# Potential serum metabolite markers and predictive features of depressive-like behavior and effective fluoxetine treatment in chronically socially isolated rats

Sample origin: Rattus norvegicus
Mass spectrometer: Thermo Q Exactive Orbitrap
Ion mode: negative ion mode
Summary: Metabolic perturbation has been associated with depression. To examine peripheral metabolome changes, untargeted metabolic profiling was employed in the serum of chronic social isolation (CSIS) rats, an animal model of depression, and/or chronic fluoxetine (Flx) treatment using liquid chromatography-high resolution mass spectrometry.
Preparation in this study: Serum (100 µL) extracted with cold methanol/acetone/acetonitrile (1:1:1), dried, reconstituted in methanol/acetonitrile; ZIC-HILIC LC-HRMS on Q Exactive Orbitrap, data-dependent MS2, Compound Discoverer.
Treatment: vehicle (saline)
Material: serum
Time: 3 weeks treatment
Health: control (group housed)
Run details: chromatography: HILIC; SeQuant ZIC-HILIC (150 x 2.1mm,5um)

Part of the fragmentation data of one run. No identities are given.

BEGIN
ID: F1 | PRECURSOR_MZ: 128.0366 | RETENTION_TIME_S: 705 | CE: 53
M/Z | I(rel)
59.7396 | 11
61.1698 | 10
62.7518 | 10
70.6690 | 11
91.9766 | 10
103.2457 | 10
128.0368 | 100
END

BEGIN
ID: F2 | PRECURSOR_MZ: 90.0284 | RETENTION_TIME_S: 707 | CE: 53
M/Z | I(rel)
72.9205 | 5
77.1036 | 4
80.0303 | 4
90.0285 | 100
END

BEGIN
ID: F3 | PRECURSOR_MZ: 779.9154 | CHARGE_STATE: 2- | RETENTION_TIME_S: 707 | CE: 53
M/Z | I(rel)
134.5115 | 7
140.0341 | 9
151.4980 | 8
161.9342 | 8
165.2854 | 8
168.0287 | 94
171.6289 | 7
181.9661 | 8
203.3177 | 9
224.2240 | 8
236.0156 | 100
277.3372 | 9
294.6430 | 11
326.9773 | 10
416.2605 | 12
597.3002 | 13
643.9399 | 46
711.9261 | 15
END

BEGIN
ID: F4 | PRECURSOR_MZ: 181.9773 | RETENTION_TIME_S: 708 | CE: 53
M/Z | I(rel)
55.1523 | 81
59.6791 | 81
104.2030 | 86
105.4005 | 81
124.8656 | 79
148.4858 | 100
173.8265 | 93
END

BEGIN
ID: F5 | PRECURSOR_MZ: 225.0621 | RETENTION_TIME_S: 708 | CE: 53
M/Z | I(rel)
53.1872 | 43
53.2530 | 37
91.9719 | 64
91.9768 | 100
103.3604 | 47
165.1939 | 43
199.2846 | 53
222.5537 | 45
END

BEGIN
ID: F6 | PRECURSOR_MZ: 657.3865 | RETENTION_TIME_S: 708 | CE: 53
M/Z | I(rel)
84.9908 | 2
91.9712 | 3
91.9774 | 5
112.9871 | 100
248.9614 | 4
316.9480 | 7
384.9359 | 25
452.9228 | 17
520.9108 | 20
588.8973 | 4
END

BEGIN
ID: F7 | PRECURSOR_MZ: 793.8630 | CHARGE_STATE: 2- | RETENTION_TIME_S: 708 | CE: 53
M/Z | I(rel)
112.9872 | 100
113.9900 | 17
177.7319 | 8
180.9731 | 13
248.9613 | 14
251.1459 | 9
269.4420 | 10
521.9093 | 24
588.9046 | 19
657.8918 | 41
703.1882 | 12
725.8794 | 17
928.8387 | 15
END

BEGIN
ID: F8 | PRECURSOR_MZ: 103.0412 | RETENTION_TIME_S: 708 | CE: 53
M/Z | I(rel)
57.0343 | 26
59.0137 | 100
73.0297 | 28
91.9753 | 79
103.0412 | 44
END

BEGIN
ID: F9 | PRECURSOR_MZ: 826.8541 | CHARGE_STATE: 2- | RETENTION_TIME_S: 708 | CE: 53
M/Z | I(rel)
113.9885 | 17
117.4760 | 16
144.3321 | 24
147.1099 | 20
147.5153 | 20
151.0296 | 21
180.9736 | 62
248.9606 | 89
316.1245 | 33
316.9484 | 66
347.5057 | 29
384.9378 | 73
520.9129 | 46
539.2712 | 38
656.8782 | 45
792.8630 | 79
860.8491 | 69
996.8326 | 57
1064.8116 | 100
1132.8096 | 68
1200.7858 | 83
1268.7677 | 68
END

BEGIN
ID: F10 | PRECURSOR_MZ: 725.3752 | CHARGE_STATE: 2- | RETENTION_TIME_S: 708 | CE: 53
M/Z | I(rel)
112.9871 | 100
180.9741 | 5
248.9610 | 5
316.9478 | 10
384.9356 | 6
452.9238 | 28
520.9095 | 19
588.8983 | 37
656.8859 | 9
860.8490 | 2
END

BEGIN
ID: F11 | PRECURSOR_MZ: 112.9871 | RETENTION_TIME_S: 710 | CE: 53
M/Z | I(rel)
54.0720 | 39
84.9912 | 100
93.0903 | 34
93.0972 | 36
END

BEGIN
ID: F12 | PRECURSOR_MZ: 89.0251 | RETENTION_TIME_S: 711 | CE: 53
M/Z | I(rel)
68.0881 | 1
71.0138 | 3
87.0094 | 2
89.0251 | 100
END

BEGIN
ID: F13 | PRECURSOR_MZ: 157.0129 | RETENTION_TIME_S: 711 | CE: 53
M/Z | I(rel)
61.1450 | 2
68.8667 | 2
84.8882 | 2
89.0252 | 100
91.9758 | 9
END

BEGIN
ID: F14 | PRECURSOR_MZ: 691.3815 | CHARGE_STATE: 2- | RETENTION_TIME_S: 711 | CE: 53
M/Z | I(rel)
112.2358 | 14
112.9871 | 100
155.7292 | 16
158.1972 | 19
179.7671 | 15
219.0190 | 16
316.9477 | 22
324.8757 | 18
390.9337 | 15
452.9213 | 20
506.0363 | 20
520.9044 | 17
528.2689 | 18
671.6853 | 19
792.8623 | 23
1178.0614 | 21
1227.8718 | 18
1289.5249 | 20
END

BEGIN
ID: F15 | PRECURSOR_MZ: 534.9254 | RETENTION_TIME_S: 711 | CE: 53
M/Z | I(rel)
51.4237 | 25
78.3228 | 31
87.9180 | 25
112.9870 | 100
151.2735 | 25
151.7944 | 27
155.0717 | 33
183.2837 | 27
END

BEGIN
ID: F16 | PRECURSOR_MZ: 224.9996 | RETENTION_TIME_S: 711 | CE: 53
M/Z | I(rel)
71.0139 | 30
89.0250 | 100
91.9769 | 38
94.0232 | 29
137.8752 | 31
END

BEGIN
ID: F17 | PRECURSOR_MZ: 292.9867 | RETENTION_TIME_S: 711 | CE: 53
M/Z | I(rel)
73.9869 | 50
89.0249 | 100
93.0580 | 56
265.1233 | 71
END

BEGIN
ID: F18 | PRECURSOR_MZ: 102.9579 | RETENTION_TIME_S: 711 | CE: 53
M/Z | I(rel)
57.0345 | 34
59.0137 | 100
62.3608 | 18
66.3177 | 21
70.2758 | 21
END

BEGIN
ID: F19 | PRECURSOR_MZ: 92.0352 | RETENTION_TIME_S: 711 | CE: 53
M/Z | I(rel)
61.1449 | 13
78.3658 | 15
86.3860 | 15
92.0350 | 100
END

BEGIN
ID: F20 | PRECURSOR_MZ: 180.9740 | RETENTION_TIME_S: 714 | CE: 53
M/Z | I(rel)
69.6219 | 10
102.6484 | 9
112.9871 | 100
141.3687 | 11
169.4507 | 9
END

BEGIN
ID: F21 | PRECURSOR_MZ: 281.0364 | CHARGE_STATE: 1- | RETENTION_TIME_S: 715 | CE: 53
M/Z | I(rel)
84.0464 | 11
91.9761 | 13
127.0527 | 39
128.0364 | 13
145.0630 | 100
213.0498 | 39
218.8807 | 10
END

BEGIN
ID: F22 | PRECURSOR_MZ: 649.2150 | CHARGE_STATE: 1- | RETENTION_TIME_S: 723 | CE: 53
M/Z | I(rel)
91.9755 | 35
125.0094 | 25
127.0529 | 66
133.0381 | 19
145.0628 | 100
313.1133 | 80
404.7016 | 24
423.3060 | 21
572.9348 | 23
649.2167 | 28
END

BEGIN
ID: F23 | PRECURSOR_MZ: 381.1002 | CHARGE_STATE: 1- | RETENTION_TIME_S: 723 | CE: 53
M/Z | I(rel)
70.0382 | 24
127.0523 | 38
145.0632 | 100
146.0669 | 47
224.2740 | 31
314.1163 | 72
END

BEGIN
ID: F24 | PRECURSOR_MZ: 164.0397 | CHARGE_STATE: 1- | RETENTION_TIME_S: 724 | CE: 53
M/Z | I(rel)
60.9753 | 32
63.9623 | 100
72.0095 | 23
76.9706 | 38
79.9578 | 51
91.9758 | 16
100.0416 | 58
124.0480 | 12
164.0398 | 38
END

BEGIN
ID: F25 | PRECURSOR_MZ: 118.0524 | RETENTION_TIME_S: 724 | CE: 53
M/Z | I(rel)
72.0092 | 67
74.0250 | 100
91.9765 | 13
118.0523 | 31
END

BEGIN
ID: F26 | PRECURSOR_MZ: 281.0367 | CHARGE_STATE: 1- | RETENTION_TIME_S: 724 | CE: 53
M/Z | I(rel)
72.0091 | 95
91.9749 | 100
173.9590 | 68
182.1093 | 67
END

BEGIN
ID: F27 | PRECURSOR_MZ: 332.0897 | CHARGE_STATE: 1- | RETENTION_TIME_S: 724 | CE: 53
M/Z | I(rel)
100.0413 | 25
124.9809 | 17
127.0527 | 25
145.0630 | 100
192.1115 | 22
332.0891 | 50
END

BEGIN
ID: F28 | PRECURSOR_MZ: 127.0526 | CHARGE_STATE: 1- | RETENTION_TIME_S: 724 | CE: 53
M/Z | I(rel)
51.6242 | 73
68.3551 | 83
72.1130 | 100
75.9583 | 93
91.5691 | 93
91.9758 | 89
95.4490 | 100
109.1801 | 96
110.9049 | 97
END

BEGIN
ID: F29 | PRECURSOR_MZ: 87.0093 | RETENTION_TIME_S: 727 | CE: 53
M/Z | I(rel)
64.3321 | 15
87.0093 | 100
END

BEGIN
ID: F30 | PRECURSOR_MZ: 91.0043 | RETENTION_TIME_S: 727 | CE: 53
M/Z | I(rel)
57.5932 | 98
74.2605 | 100
END

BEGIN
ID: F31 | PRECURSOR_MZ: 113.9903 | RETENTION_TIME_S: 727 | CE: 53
M/Z | I(rel)
52.6464 | 62
70.0298 | 100
70.0666 | 65
85.0987 | 76
END

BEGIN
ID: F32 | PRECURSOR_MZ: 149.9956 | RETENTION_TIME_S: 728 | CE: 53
M/Z | I(rel)
55.0762 | 83
65.6235 | 87
67.4004 | 79
69.2412 | 84
92.4397 | 90
149.9962 | 100
END

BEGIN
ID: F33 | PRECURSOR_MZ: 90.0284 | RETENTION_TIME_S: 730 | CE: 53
M/Z | I(rel)
53.5344 | 4
64.7990 | 4
66.3322 | 4
75.1719 | 5
75.2429 | 4
86.1490 | 6
90.0285 | 100
END

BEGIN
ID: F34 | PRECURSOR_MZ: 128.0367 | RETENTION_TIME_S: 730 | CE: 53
M/Z | I(rel)
72.8951 | 19
96.1255 | 23
125.9433 | 21
128.0365 | 100
END

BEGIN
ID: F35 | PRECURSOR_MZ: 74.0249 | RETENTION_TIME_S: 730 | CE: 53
M/Z | I(rel)
63.4962 | 2
68.5394 | 1
74.0249 | 100
END

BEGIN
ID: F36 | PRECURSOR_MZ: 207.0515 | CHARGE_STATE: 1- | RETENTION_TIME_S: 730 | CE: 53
M/Z | I(rel)
91.9751 | 63
131.9660 | 71
144.1235 | 72
153.0295 | 76
161.0462 | 100
END

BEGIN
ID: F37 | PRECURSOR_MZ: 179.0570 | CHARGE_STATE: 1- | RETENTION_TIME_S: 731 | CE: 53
M/Z | I(rel)
57.9755 | 100
65.0097 | 72
91.9767 | 81
136.1096 | 84
153.0189 | 93
179.0562 | 91
END

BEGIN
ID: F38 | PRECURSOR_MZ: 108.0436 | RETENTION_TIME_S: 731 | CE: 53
M/Z | I(rel)
61.8955 | 4
75.0130 | 63
77.0288 | 100
108.0438 | 54
END

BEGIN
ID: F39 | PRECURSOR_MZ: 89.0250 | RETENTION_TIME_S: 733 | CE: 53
M/Z | I(rel)
71.0139 | 3
87.0094 | 2
89.0251 | 100
END

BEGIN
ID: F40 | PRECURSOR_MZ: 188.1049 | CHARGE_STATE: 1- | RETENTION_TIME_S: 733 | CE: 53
M/Z | I(rel)
127.0895 | 2
145.0995 | 100
188.1056 | 3
END

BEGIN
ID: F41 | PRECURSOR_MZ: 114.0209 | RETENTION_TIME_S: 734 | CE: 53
M/Z | I(rel)
51.0085 | 9
70.0299 | 100
71.0138 | 27
72.0095 | 11
114.0209 | 30
END

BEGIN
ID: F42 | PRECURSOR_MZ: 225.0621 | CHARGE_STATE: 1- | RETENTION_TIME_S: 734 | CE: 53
M/Z | I(rel)
52.9302 | 59
56.9983 | 58
91.9738 | 100
186.9569 | 79
END

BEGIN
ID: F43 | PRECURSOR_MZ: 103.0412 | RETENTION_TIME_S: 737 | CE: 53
M/Z | I(rel)
57.0344 | 15
59.0137 | 100
73.0296 | 33
103.0411 | 41
END

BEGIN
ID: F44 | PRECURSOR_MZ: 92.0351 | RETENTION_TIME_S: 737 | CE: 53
M/Z | I(rel)
51.2182 | 10
55.2290 | 13
59.9469 | 15
72.8255 | 11
92.0351 | 100
END

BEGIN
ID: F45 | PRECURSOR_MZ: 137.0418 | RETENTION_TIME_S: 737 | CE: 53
M/Z | I(rel)
70.0201 | 7
74.0241 | 19
92.0482 | 100
93.0355 | 27
119.0186 | 21
137.0419 | 28
END

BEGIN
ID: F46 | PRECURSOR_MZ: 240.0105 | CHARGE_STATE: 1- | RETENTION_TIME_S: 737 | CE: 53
M/Z | I(rel)
71.9276 | 43
74.0250 | 54
98.9212 | 43
104.0365 | 100
152.1858 | 47
182.8649 | 42
END

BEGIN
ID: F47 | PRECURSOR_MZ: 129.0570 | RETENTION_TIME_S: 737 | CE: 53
M/Z | I(rel)
54.8971 | 67
93.0999 | 89
110.1027 | 80
116.0168 | 100
END

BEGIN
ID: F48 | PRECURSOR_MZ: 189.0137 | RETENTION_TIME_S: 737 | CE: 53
M/Z | I(rel)
61.9883 | 100
74.0251 | 8
104.0366 | 5
106.9883 | 5
END

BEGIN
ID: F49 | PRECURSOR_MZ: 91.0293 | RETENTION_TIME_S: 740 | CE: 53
M/Z | I(rel)
64.1227 | 26
68.6201 | 26
69.3061 | 27
75.5755 | 30
79.8179 | 33
84.9023 | 32
91.0297 | 100
END

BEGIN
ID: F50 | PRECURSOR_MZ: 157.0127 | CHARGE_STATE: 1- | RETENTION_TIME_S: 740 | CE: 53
M/Z | I(rel)
52.3518 | 6
89.0252 | 100
91.9754 | 9
END

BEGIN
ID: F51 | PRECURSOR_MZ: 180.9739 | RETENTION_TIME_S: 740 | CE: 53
M/Z | I(rel)
59.9425 | 65
69.8294 | 67
70.5057 | 66
72.3029 | 81
91.9726 | 81
100.0094 | 100
101.1561 | 99
129.7218 | 86
138.4072 | 83
140.4678 | 79
142.3801 | 76
END
